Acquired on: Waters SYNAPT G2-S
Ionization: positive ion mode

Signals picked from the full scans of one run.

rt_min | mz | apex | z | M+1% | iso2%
0.23 | 536.164 | 1.8e3 | - | - | -
0.37 | 802.246 | 7.9e2 | - | - | -
0.43 | 613.185 | 7.1e2 | - | - | -
0.57 | 149.024 | 1.0e3 | - | - | -
0.57 | 194.154 | 6.4e2 | - | - | -
0.59 | 283.060 | 2.1e3 | - | - | -
0.59 | 224.165 | 1.3e3 | - | - | -
0.59 | 837.236 | 6.0e2 | - | - | -
0.61 | 181.122 | 2.1e3 | - | - | -
0.61 | 253.050 | 1.9e3 | - | - | -
0.61 | 218.117 | 1.8e3 | - | - | -
0.61 | 365.032 | 1.5e3 | - | - | -
0.61 | 175.097 | 1.4e3 | - | - | -
0.63 | 164.107 | 2.6e3 | - | - | -
0.63 | 212.108 | 1.8e3 | - | - | -
0.63 | 248.164 | 1.5e3 | - | - | -
0.63 | 206.154 | 1.4e3 | - | - | -
0.63 | 180.139 | 1.1e3 | - | - | -
0.64 | 125.096 | 2.6e3 | - | - | -
0.64 | 137.132 | 2.3e3 | - | - | -
0.64 | 139.112 | 2.1e3 | - | - | -
0.64 | 197.060 | 2.0e3 | - | - | -
0.64 | 146.096 | 1.4e3 | - | - | -
0.64 | 315.049 | 1.4e3 | - | - | -
0.64 | 137.023 | 1.3e3 | - | - | -
0.64 | 177.164 | 1.1e3 | - | - | -
0.64 | 147.044 | 8.2e2 | - | - | -
0.64 | 103.054 | 7.2e2 | - | - | -
0.66 | 265.142 | 2.5e3 | - | - | -
0.66 | 459.474 | 2.4e3 | - | - | -
0.66 | 136.076 | 2.1e3 | - | - | -
0.66 | 177.055 | 1.9e3 | - | - | -
0.66 | 487.505 | 1.8e3 | - | - | -
0.66 | 351.179 | 1.6e3 | - | - | -
0.66 | 163.038 | 1.6e3 | - | - | -
0.66 | 158.061 | 1.6e3 | - | - | -
0.66 | 319.227 | 7.7e2 | - | - | -
0.66 | 155.071 | 6.7e2 | - | - | -
0.66 | 119.049 | 6.2e2 | - | - | -
0.68 | 163.039 | 2.6e3 | - | - | -
0.68 | 228.102 | 2.5e3 | - | - | -
0.68 | 167.118 | 2.1e3 | - | - | -
0.68 | 195.100 | 2.0e3 | - | - | -
0.68 | 193.132 | 1.8e3 | - | - | -
0.68 | 159.091 | 1.4e3 | - | - | -
0.68 | 283.152 | 1.4e3 | - | - | -
0.68 | 169.066 | 1.4e3 | - | - | -
0.68 | 365.195 | 1.3e3 | - | - | -
0.68 | 215.118 | 1.2e3 | - | - | -
0.68 | 153.127 | 1.0e3 | - | - | -
0.68 | 341.017 | 9.9e2 | - | - | -
0.68 | 269.044 | 9.4e2 | - | - | -
0.68 | 139.055 | 8.7e2 | - | - | -
0.68 | 231.136 | 7.8e2 | - | - | -
0.68 | 191.070 | 7.6e2 | - | - | -
0.68 | 168.056 | 7.6e2 | - | - | -
0.68 | 277.180 | 7.3e2 | - | - | -
0.68 | 209.117 | 6.1e2 | - | - | -
0.68 | 161.108 | 5.9e2 | - | - | -
0.69 | 192.102 | 1.8e3 | - | - | -
0.69 | 369.026 | 1.7e3 | - | - | -
0.69 | 142.068 | 1.6e3 | - | - | -
0.69 | 133.076 | 1.1e3 | - | - | -
0.69 | 688.198 | 1.1e3 | - | - | -
0.71 | 133.052 | 2.5e3 | - | - | -
0.73 | 165.138 | 2.4e3 | - | - | -
0.73 | 355.047 | 1.4e3 | - | - | -
0.73 | 175.086 | 1.4e3 | - | - | -
0.73 | 139.039 | 1.3e3 | - | - | -
0.73 | 295.188 | 1.1e3 | - | - | -
0.73 | 243.114 | 8.9e2 | - | - | -
0.73 | 377.196 | 8.2e2 | - | - | -
0.75 | 170.063 | 2.3e3 | - | - | -
0.75 | 139.087 | 2.2e3 | - | - | -
0.75 | 242.057 | 2.2e3 | - | - | -
0.75 | 311.183 | 9.2e2 | - | - | -
0.75 | 182.117 | 8.1e2 | - | - | -
0.76 | 206.081 | 2.3e3 | - | - | -
0.76 | 180.102 | 2.3e3 | - | - | -
0.76 | 100.076 | 2.0e3 | - | - | -
0.76 | 188.071 | 2.0e3 | - | - | -
0.76 | 138.092 | 1.9e3 | - | - | -
0.76 | 327.159 | 1.3e3 | - | - | -
0.76 | 218.083 | 9.3e2 | - | - | -
0.78 | 150.091 | 2.7e3 | - | - | -
0.78 | 317.174 | 2.6e3 | - | - | -
0.78 | 193.122 | 2.5e3 | - | - | -
0.78 | 348.183 | 2.5e3 | - | - | -
0.78 | 229.123 | 2.5e3 | - | - | -
0.78 | 215.142 | 2.5e3 | - | - | -
0.78 | 221.154 | 2.4e3 | - | - | -
0.78 | 217.158 | 2.4e3 | - | - | -
0.78 | 225.148 | 2.4e3 | - | - | -
0.78 | 151.075 | 2.4e3 | - | - | -
0.78 | 225.123 | 2.3e3 | - | - | -
0.78 | 121.065 | 2.3e3 | - | - | -
0.78 | 165.127 | 2.3e3 | - | - | -
0.78 | 149.071 | 2.3e3 | - | - | -
0.78 | 199.146 | 2.2e3 | - | - | -
0.78 | 241.156 | 2.2e3 | - | - | -
0.78 | 150.055 | 2.2e3 | - | - | -
0.78 | 165.091 | 2.2e3 | - | - | -
0.78 | 236.129 | 2.2e3 | - | - | -
0.78 | 169.098 | 2.2e3 | - | - | -
0.78 | 219.113 | 2.1e3 | - | - | -
0.78 | 115.054 | 2.1e3 | - | - | -
0.78 | 141.070 | 2.1e3 | - | - | -
0.78 | 276.125 | 2.1e3 | - | - | -
0.78 | 407.203 | 2.1e3 | - | - | -
0.78 | 163.075 | 2.1e3 | - | - | -
0.78 | 123.080 | 2.0e3 | - | - | -
0.78 | 201.127 | 2.0e3 | - | - | -
0.78 | 194.081 | 2.0e3 | - | - | -
0.78 | 236.092 | 1.9e3 | - | - | -
0.78 | 247.170 | 1.9e3 | - | - | -
0.78 | 126.091 | 1.9e3 | - | - | -
0.78 | 205.098 | 1.9e3 | - | - | -
0.78 | 194.117 | 1.9e3 | - | - | -
0.78 | 149.132 | 1.9e3 | - | - | -
0.78 | 129.069 | 1.9e3 | - | - | -
0.78 | 222.149 | 1.8e3 | - | - | -
0.78 | 224.092 | 1.8e3 | - | - | -
0.78 | 191.082 | 1.8e3 | - | - | -
0.78 | 219.174 | 1.8e3 | - | - | -
0.78 | 148.075 | 1.8e3 | - | - | -
0.78 | 175.111 | 1.8e3 | - | - | -
0.78 | 213.161 | 1.8e3 | - | - | -
0.78 | 261.148 | 1.8e3 | - | - | -
0.78 | 185.132 | 1.7e3 | - | - | -
0.78 | 147.080 | 1.7e3 | - | - | -
0.78 | 204.139 | 1.7e3 | - | - | -
0.78 | 253.143 | 1.6e3 | - | - | -
0.78 | 125.060 | 1.6e3 | - | - | -
0.78 | 229.157 | 1.6e3 | - | - | -
0.78 | 178.122 | 1.6e3 | - | - | -
0.78 | 250.110 | 1.6e3 | - | - | -
0.78 | 210.113 | 1.5e3 | - | - | -
0.78 | 226.107 | 1.5e3 | - | - | -
0.78 | 240.123 | 1.5e3 | - | - | -
0.78 | 204.067 | 1.5e3 | - | - | -
0.78 | 157.101 | 1.5e3 | - | - | -
0.78 | 117.070 | 1.5e3 | - | - | -
0.78 | 217.099 | 1.5e3 | - | - | -
0.78 | 213.127 | 1.5e3 | - | - | -
0.78 | 189.163 | 1.4e3 | - | - | -
0.78 | 179.118 | 1.4e3 | - | - | -
0.78 | 206.118 | 1.4e3 | - | - | -
0.78 | 222.113 | 1.4e3 | - | - | -
0.78 | 282.132 | 1.4e3 | - | - | -
0.78 | 193.097 | 1.4e3 | - | - | -
0.78 | 177.091 | 1.4e3 | - | - | -
0.78 | 192.066 | 1.4e3 | - | - | -
0.78 | 263.127 | 1.4e3 | - | - | -
0.78 | 212.128 | 1.4e3 | - | - | -
0.78 | 187.112 | 1.3e3 | - | - | -
0.78 | 109.065 | 1.3e3 | - | - | -
0.78 | 306.133 | 1.3e3 | - | - | -
0.78 | 259.109 | 1.3e3 | - | - | -
0.78 | 181.133 | 1.3e3 | - | - | -
0.78 | 135.092 | 1.2e3 | - | - | -
0.78 | 254.139 | 1.2e3 | - | - | -
0.78 | 220.097 | 1.2e3 | - | - | -
0.78 | 153.102 | 1.2e3 | - | - | -
0.78 | 249.124 | 1.2e3 | - | - | -
0.80 | 238.144 | 2.7e3 | - | - | -
0.80 | 231.112 | 2.7e3 | - | - | -
0.80 | 135.117 | 2.6e3 | - | - | -
0.80 | 248.128 | 2.5e3 | - | - | -
0.80 | 109.101 | 2.5e3 | - | - | -
0.80 | 130.065 | 2.4e3 | - | - | -
0.80 | 207.138 | 2.3e3 | - | - | -
0.80 | 251.139 | 2.3e3 | - | - | -
0.80 | 254.175 | 2.2e3 | - | - | -
0.80 | 247.133 | 2.2e3 | - | - | -
0.80 | 132.081 | 2.2e3 | - | - | -
0.80 | 240.159 | 2.2e3 | - | - | -
0.80 | 250.093 | 2.2e3 | - | - | -
0.80 | 161.096 | 2.1e3 | - | - | -
0.80 | 281.174 | 2.1e3 | - | - | -
0.80 | 233.153 | 2.1e3 | - | - | -
0.80 | 294.169 | 2.1e3 | - | - | -
0.80 | 245.127 | 2.0e3 | - | - | -
0.80 | 228.159 | 2.0e3 | - | - | -
0.80 | 200.107 | 1.9e3 | - | - | -
0.80 | 120.081 | 1.9e3 | - | - | -
0.80 | 153.127 | 1.9e3 | - | - | -
0.80 | 193.086 | 1.8e3 | - | - | -
0.80 | 171.115 | 1.7e3 | - | - | -
0.80 | 204.102 | 1.7e3 | - | - | -
0.80 | 232.097 | 1.7e3 | - | - | -
0.80 | 223.107 | 1.6e3 | - | - | -
0.80 | 167.071 | 1.5e3 | - | - | -
0.80 | 208.134 | 1.5e3 | - | - | -
0.80 | 203.143 | 1.5e3 | - | - | -
0.80 | 114.091 | 1.4e3 | - | - | -
0.80 | 263.138 | 1.4e3 | - | - | -
0.80 | 195.138 | 1.4e3 | - | - | -
0.80 | 294.133 | 1.3e3 | - | - | -
0.80 | 284.185 | 1.2e3 | - | - | -
0.80 | 143.085 | 1.2e3 | - | - | -
0.80 | 220.133 | 1.2e3 | - | - | -
0.80 | 128.071 | 1.1e3 | - | - | -
0.80 | 258.114 | 9.9e2 | - | - | -
0.81 | 263.164 | 2.5e3 | - | - | -
0.81 | 279.158 | 2.2e3 | - | - | -
0.81 | 238.107 | 1.7e3 | - | - | -
0.81 | 245.154 | 1.7e3 | - | - | -
0.81 | 251.150 | 1.5e3 | - | - | -
0.81 | 198.112 | 1.4e3 | - | - | -
0.81 | 210.149 | 1.1e3 | - | - | -
0.81 | 109.076 | 7.8e2 | - | - | -
0.81 | 284.150 | 7.7e2 | - | - | -
0.81 | 180.065 | 7.6e2 | - | - | -
0.84 | 327.139 | 2.6e3 | - | - | -
0.84 | 315.227 | 2.4e3 | - | - | -
0.84 | 329.156 | 2.1e3 | - | - | -
0.84 | 251.127 | 2.0e3 | - | - | -
0.84 | 342.227 | 1.7e3 | - | - | -
0.84 | 249.133 | 1.2e3 | - | - | -
0.84 | 172.097 | 6.3e2 | - | - | -
0.86 | 461.107 | 1.2e3 | - | - | -
0.86 | 303.097 | 9.7e2 | - | - | -
0.86 | 424.267 | 6.4e2 | - | - | -
0.86 | 225.160 | 5.8e2 | - | - | -
0.86 | 214.144 | 5.6e2 | - | - | -
0.86 | 213.069 | 5.2e2 | - | - | -
0.88 | 224.128 | 2.4e3 | - | - | -
0.88 | 200.164 | 1.2e3 | - | - | -
0.88 | 186.057 | 1.0e3 | - | - | -
0.88 | 302.195 | 9.2e2 | - | - | -
0.88 | 178.050 | 8.0e2 | - | - | -
0.88 | 309.111 | 5.2e2 | - | - | -
0.89 | 167.107 | 2.5e3 | - | - | -
0.89 | 213.124 | 1.8e3 | - | - | -
0.89 | 186.112 | 1.5e3 | - | - | -
0.89 | 168.101 | 1.4e3 | - | - | -
0.89 | 181.108 | 1.1e3 | - | - | -
0.89 | 231.043 | 1.0e3 | - | - | -
0.89 | 324.190 | 9.5e2 | - | - | -
0.89 | 161.107 | 9.0e2 | - | - | -
0.89 | 343.224 | 8.9e2 | - | - | -
0.89 | 135.056 | 8.2e2 | - | - | -
0.89 | 182.117 | 8.0e2 | - | - | -
0.89 | 299.054 | 7.8e2 | - | - | -
0.89 | 275.126 | 7.2e2 | - | - | -
0.91 | 303.131 | 2.6e3 | 1 | 24 | -
0.91 | 280.094 | 2.1e3 | - | - | -
0.91 | 328.211 | 1.2e3 | - | - | -
0.91 | 447.128 | 9.2e2 | - | - | -
0.91 | 416.299 | 8.5e2 | - | - | -
0.91 | 195.113 | 7.4e2 | - | - | -
0.91 | 239.148 | 7.0e2 | - | - | -
0.91 | 286.147 | 6.2e2 | - | - | -
0.91 | 322.105 | 5.5e2 | - | - | -
0.93 | 271.096 | 1.7e3 | - | - | -
0.93 | 133.065 | 1.6e3 | - | - | -
0.93 | 392.192 | 5.4e2 | - | - | -
0.95 | 181.122 | 2.7e3 | - | - | -
0.95 | 451.118 | 8.8e2 | - | - | -
0.95 | 305.154 | 8.5e2 | - | - | -
0.95 | 148.112 | 7.4e2 | - | - | -
0.96 | 397.146 | 1.1e3 | - | - | -
0.96 | 244.028 | 1.0e3 | - | - | -
0.96 | 286.108 | 7.0e2 | - | - | -
0.96 | 221.115 | 4.9e2 | - | - | -
0.98 | 224.066 | 7.8e2 | - | - | -
0.98 | 182.100 | 6.9e2 | - | - | -
0.98 | 252.060 | 5.3e2 | - | - | -
1.00 | 150.091 | 1.9e3 | - | - | -
1.00 | 185.092 | 1.5e3 | - | - | -
1.00 | 835.237 | 1.2e3 | 1 | 52 | -
1.00 | 149.060 | 6.6e2 | - | - | -
1.00 | 325.124 | 6.5e2 | - | - | -
1.00 | 243.135 | 6.4e2 | - | - | -
1.00 | 367.012 | 5.9e2 | - | - | -
1.01 | 253.155 | 2.5e3 | - | - | -
1.01 | 287.055 | 9.1e2 | - | - | -
1.01 | 485.083 | 7.9e2 | - | - | -
1.03 | 834.237 | 2.2e3 | 1 | 43 | 29
1.03 | 310.076 | 9.6e2 | - | - | -
1.03 | 125.047 | 9.5e2 | - | - | -
1.03 | 355.070 | 8.4e2 | - | - | -
1.03 | 208.170 | 7.3e2 | - | - | -
1.03 | 153.127 | 6.5e2 | - | - | -
1.03 | 266.933 | 5.5e2 | - | - | -
1.05 | 299.128 | 6.9e2 | - | - | -
1.05 | 313.135 | 6.4e2 | - | - | -
1.05 | 257.081 | 5.4e2 | - | - | -
1.05 | 286.164 | 5.4e2 | - | - | -
1.05 | 133.076 | 5.1e2 | - | - | -
1.05 | 284.943 | 5.0e2 | - | - | -
1.07 | 163.086 | 1.7e3 | - | - | -
1.07 | 127.050 | 1.3e3 | - | - | -
1.07 | 536.164 | 1.3e3 | 1 | 49 | 38
1.07 | 281.052 | 8.7e2 | - | - | -
1.07 | 151.086 | 8.1e2 | - | - | -
1.07 | 231.080 | 7.9e2 | - | - | -
1.07 | 230.102 | 6.4e2 | - | - | -
1.07 | 164.117 | 6.0e2 | - | - | -
1.07 | 314.139 | 6.0e2 | - | - | -
1.08 | 177.127 | 2.1e3 | - | - | -
1.08 | 282.118 | 1.8e3 | - | - | -
1.08 | 156.066 | 1.1e3 | - | - | -
1.08 | 300.917 | 8.4e2 | - | - | -
1.08 | 277.118 | 8.2e2 | - | - | -
1.08 | 283.126 | 7.5e2 | - | - | -
1.08 | 218.079 | 7.5e2 | - | - | -
1.08 | 156.113 | 7.1e2 | - | - | -
1.08 | 235.135 | 7.0e2 | - | - | -
1.08 | 326.102 | 6.2e2 | - | - | -
1.08 | 234.123 | 6.0e2 | - | - | -
1.08 | 212.060 | 4.9e2 | - | - | -
1.11 | 486.502 | 2.1e3 | - | - | -
1.11 | 309.145 | 2.0e3 | - | - | -
1.11 | 209.092 | 1.0e3 | - | - | -
1.11 | 126.054 | 9.7e2 | - | - | -
1.11 | 252.106 | 9.2e2 | - | - | -
1.11 | 251.064 | 7.2e2 | - | - | -
1.11 | 230.247 | 6.3e2 | - | - | -
1.11 | 251.102 | 6.0e2 | - | - | -
1.11 | 203.080 | 6.0e2 | - | - | -
1.11 | 551.631 | 4.9e2 | - | - | -
1.13 | 175.048 | 1.9e3 | - | - | -
1.13 | 413.119 | 1.7e3 | - | - | -
1.13 | 250.093 | 1.1e3 | - | - | -
1.13 | 126.066 | 9.7e2 | - | - | -
1.13 | 233.127 | 7.6e2 | - | - | -
1.13 | 325.157 | 7.4e2 | - | - | -
1.13 | 396.068 | 6.4e2 | - | - | -
1.13 | 194.092 | 5.2e2 | - | - | -
1.13 | 172.110 | 5.0e2 | - | - | -
1.13 | 169.133 | 4.8e2 | - | - | -
1.15 | 152.070 | 2.5e3 | - | - | -
1.15 | 112.087 | 2.2e3 | - | - | -
1.15 | 250.045 | 2.1e3 | - | - | -
1.15 | 230.079 | 2.1e3 | - | - | -
1.15 | 267.136 | 2.0e3 | - | - | -
1.15 | 330.107 | 1.8e3 | - | - | -
1.15 | 319.105 | 1.5e3 | - | - | -
1.15 | 280.152 | 1.5e3 | - | - | -
1.15 | 170.081 | 1.4e3 | - | - | -
1.15 | 197.092 | 1.4e3 | - | - | -
1.15 | 242.102 | 1.4e3 | - | - | -
1.15 | 231.170 | 1.2e3 | - | - | -
1.15 | 260.126 | 1.2e3 | - | - | -
1.15 | 314.134 | 9.7e2 | - | - | -
1.15 | 146.071 | 9.4e2 | - | - | -
1.15 | 296.125 | 9.0e2 | - | - | -
1.15 | 654.174 | 8.0e2 | - | - | -
1.15 | 397.088 | 7.9e2 | - | - | -
1.15 | 373.183 | 7.8e2 | - | - | -
1.15 | 439.173 | 7.7e2 | - | - | -
1.15 | 375.098 | 7.5e2 | - | - | -
1.15 | 327.178 | 7.2e2 | - | - | -
1.15 | 387.139 | 6.8e2 | - | - | -
1.15 | 423.197 | 6.7e2 | - | - | -
1.15 | 427.136 | 5.8e2 | - | - | -
1.15 | 358.148 | 5.3e2 | - | - | -
1.15 | 140.104 | 5.0e2 | - | - | -
1.16 | 160.097 | 2.5e3 | - | - | -
1.16 | 403.135 | 2.1e3 | - | - | -
1.16 | 226.068 | 1.8e3 | - | - | -
1.16 | 236.122 | 1.7e3 | - | - | -
1.16 | 509.047 | 1.6e3 | - | - | -
1.16 | 385.088 | 1.5e3 | - | - | -
1.16 | 331.126 | 1.5e3 | - | - | -
1.16 | 427.171 | 1.4e3 | - | - | -
1.16 | 252.084 | 1.3e3 | - | - | -
1.16 | 179.081 | 1.2e3 | - | - | -
1.16 | 164.071 | 1.2e3 | - | - | -
1.16 | 309.179 | 1.2e3 | - | - | -
1.16 | 345.130 | 1.2e3 | - | - | -
1.16 | 255.133 | 1.1e3 | - | - | -
1.16 | 228.100 | 9.6e2 | - | - | -
1.16 | 284.008 | 9.3e2 | - | - | -
1.16 | 307.092 | 8.8e2 | - | - | -
1.16 | 268.034 | 7.8e2 | - | - | -
1.16 | 557.162 | 7.6e2 | - | - | -
1.16 | 359.167 | 6.1e2 | - | - | -
1.16 | 185.080 | 5.7e2 | - | - | -
1.16 | 316.091 | 5.5e2 | - | - | -
1.16 | 206.092 | 5.3e2 | - | - | -
1.16 | 234.050 | 5.1e2 | - | - | -
1.16 | 216.123 | 4.9e2 | - | - | -
1.18 | 365.110 | 2.6e3 | - | - | -
1.18 | 346.081 | 2.1e3 | - | - | -
1.18 | 349.136 | 2.1e3 | 1 | 36 | -
1.18 | 387.162 | 1.4e3 | - | - | -
1.18 | 369.115 | 1.3e3 | - | - | -
1.18 | 253.061 | 1.3e3 | - | - | -
1.18 | 142.097 | 1.1e3 | - | - | -
1.18 | 525.021 | 9.6e2 | - | - | -
1.18 | 336.103 | 9.1e2 | - | - | -
1.18 | 573.135 | 8.5e2 | - | - | -
1.18 | 399.105 | 8.1e2 | - | - | -
1.18 | 265.116 | 8.0e2 | - | - | -
1.18 | 497.151 | 6.6e2 | - | - | -
1.18 | 461.103 | 6.5e2 | - | - | -
1.18 | 369.093 | 6.4e2 | - | - | -
1.18 | 397.125 | 6.2e2 | - | - | -
